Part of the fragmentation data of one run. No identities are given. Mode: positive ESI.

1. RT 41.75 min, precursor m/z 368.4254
368.425 100
321.051 1
203.077 23
202.069 33
188.053 3

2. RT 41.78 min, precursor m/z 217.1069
217.106 100
199.097 5
173.081 43
156.073 3
155.071 35
129.055 6
111.117 2
111.045 21
101.061 5
89.060 7
69.070 1
59.090 1

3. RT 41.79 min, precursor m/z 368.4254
368.426 100
321.052 2
203.077 20
202.069 30
188.054 2

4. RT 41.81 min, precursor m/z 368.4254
368.425 100
321.053 2
203.077 23
202.069 31
188.053 4

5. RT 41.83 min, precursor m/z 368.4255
368.426 100
321.053 3
203.076 20
202.069 30
188.053 1

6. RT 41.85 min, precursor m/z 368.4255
368.426 100
321.052 2
203.077 20
202.069 30
188.053 1

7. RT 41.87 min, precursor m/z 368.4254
368.425 100
321.052 1
203.076 19
202.069 24
188.053 2

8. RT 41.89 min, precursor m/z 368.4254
368.425 100
321.052 2
203.076 19
202.069 27
188.053 3

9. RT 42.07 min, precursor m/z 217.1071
217.105 100
199.097 5
173.081 52
156.074 2
155.070 51
129.055 11
111.117 3
111.044 24
101.060 6
89.060 9
83.050 3

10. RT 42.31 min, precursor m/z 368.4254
368.426 100
203.076 6
202.069 13

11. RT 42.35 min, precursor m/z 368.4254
368.426 100
321.051 1
203.077 8
202.069 11
188.053 1

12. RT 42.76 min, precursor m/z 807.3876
416.191 6
415.189 42
300.142 4
243.073 5
173.119 6
172.116 100
116.053 75
59.991 14
57.071 21

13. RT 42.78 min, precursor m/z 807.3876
416.192 6
415.189 48
300.143 4
243.073 4
173.119 5
172.116 100
116.053 69
59.991 11
57.071 18

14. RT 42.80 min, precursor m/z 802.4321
204.088 19
173.119 5
172.116 100
116.053 42
59.991 6
57.071 14

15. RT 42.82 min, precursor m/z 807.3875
416.191 7
415.189 51
300.143 4
243.073 5
173.119 6
172.116 100
116.053 77
59.991 13
57.071 18

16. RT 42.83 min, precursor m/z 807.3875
416.191 7
415.188 45
173.118 7
172.116 100
116.053 75
59.991 14
57.071 23

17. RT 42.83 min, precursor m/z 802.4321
204.088 16
173.119 5
172.116 100
116.053 45
59.991 7
57.071 14

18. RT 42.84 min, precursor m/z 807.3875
416.192 5
415.189 46
300.143 4
243.073 4
173.119 6
172.116 100
116.053 75
59.991 13
57.071 21

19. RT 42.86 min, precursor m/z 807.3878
416.190 6
415.189 44
300.143 4
243.072 4
173.119 4
172.116 100
116.053 70
59.991 11
57.071 20

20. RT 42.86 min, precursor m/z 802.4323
204.088 20
173.119 5
172.116 100
156.139 4
116.053 53
59.991 8
57.071 17

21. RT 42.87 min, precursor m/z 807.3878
416.192 6
415.189 49
300.143 4
243.072 5
173.119 6
172.116 100
116.053 74
59.991 12
57.071 20

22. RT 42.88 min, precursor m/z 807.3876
416.192 6
415.189 47
300.143 4
243.073 3
173.119 5
172.116 100
116.053 69
59.991 12
57.071 18

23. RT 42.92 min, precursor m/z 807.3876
416.192 5
415.189 46
300.143 3
243.072 4
204.088 3
173.119 5
172.116 100
116.053 71
59.991 12
57.071 21

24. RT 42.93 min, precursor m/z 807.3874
416.191 6
415.189 46
300.143 4
243.073 4
173.119 4
172.116 100
116.053 66
59.991 12
57.071 18

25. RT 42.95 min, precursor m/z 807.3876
416.192 6
415.189 45
300.143 4
243.072 3
204.088 3
173.119 5
172.116 100
116.053 68
59.991 11
57.071 18

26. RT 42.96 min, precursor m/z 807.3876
416.191 5
415.189 43
300.144 4
243.073 4
204.088 3
173.119 6
172.116 100
116.053 71
59.991 12
57.071 17

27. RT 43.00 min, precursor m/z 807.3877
416.192 4
415.189 38
300.143 3
204.088 4
173.119 5
172.116 100
116.053 70
59.991 13
57.071 22

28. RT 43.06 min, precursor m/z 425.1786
236.060 52
173.118 5
172.116 100
116.053 40
59.991 5
57.071 11

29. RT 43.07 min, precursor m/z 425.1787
236.060 59
173.119 6
172.116 100
116.053 43
59.991 4
57.071 12

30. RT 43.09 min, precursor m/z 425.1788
237.062 4
236.060 52
173.119 7
172.116 100
116.053 39
59.991 6
57.071 11

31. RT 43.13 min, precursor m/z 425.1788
236.060 47
173.118 4
172.116 100
116.053 30
59.991 5
57.071 5

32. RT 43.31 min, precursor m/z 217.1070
217.106 100
199.097 7
174.084 2
173.081 60
156.074 2
155.070 63
129.055 14
111.117 5
111.045 34
101.060 8
89.060 8
83.050 7
69.071 5

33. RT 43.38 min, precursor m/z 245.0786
245.077 100
89.934 22

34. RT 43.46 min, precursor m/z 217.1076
217.106 100
199.097 6
174.085 2
173.081 62
156.074 3
155.070 72
129.055 12
111.117 3
111.044 42
101.060 8
89.060 10
85.066 2
83.050 8
69.071 3

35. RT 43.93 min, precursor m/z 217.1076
217.106 100
199.097 5
174.084 3
173.081 58
155.071 47
129.055 9
111.117 6
111.045 27
101.060 5
89.060 11
69.071 4
55.055 2

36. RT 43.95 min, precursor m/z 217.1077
217.106 100
199.096 4
173.081 56
156.074 3
155.070 49
129.055 13
111.117 4
111.044 33
101.060 8
89.060 10
85.065 3
83.050 4
69.071 4
55.055 2

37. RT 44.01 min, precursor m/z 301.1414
301.137 100
240.233 41
109.968 7
105.018 8
73.060 9
61.935 7

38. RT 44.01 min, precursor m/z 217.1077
217.106 100
199.097 8
174.084 5
173.081 66
155.070 60
129.055 19
111.117 4
111.045 35
101.060 7
89.061 10
83.050 5
69.071 4

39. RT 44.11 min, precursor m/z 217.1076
217.106 100
199.096 7
174.085 3
173.081 50
156.074 2
155.070 42
129.055 7
111.117 4
111.044 17
101.060 4
89.060 8
69.070 3

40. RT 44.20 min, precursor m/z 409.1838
204.089 21
203.077 8
172.116 61
116.053 100
89.042 7
59.991 22
57.071 58
55.055 7

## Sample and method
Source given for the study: environmental samples
Run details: material: fracking fluid; method: amino acid targeted analysis
Data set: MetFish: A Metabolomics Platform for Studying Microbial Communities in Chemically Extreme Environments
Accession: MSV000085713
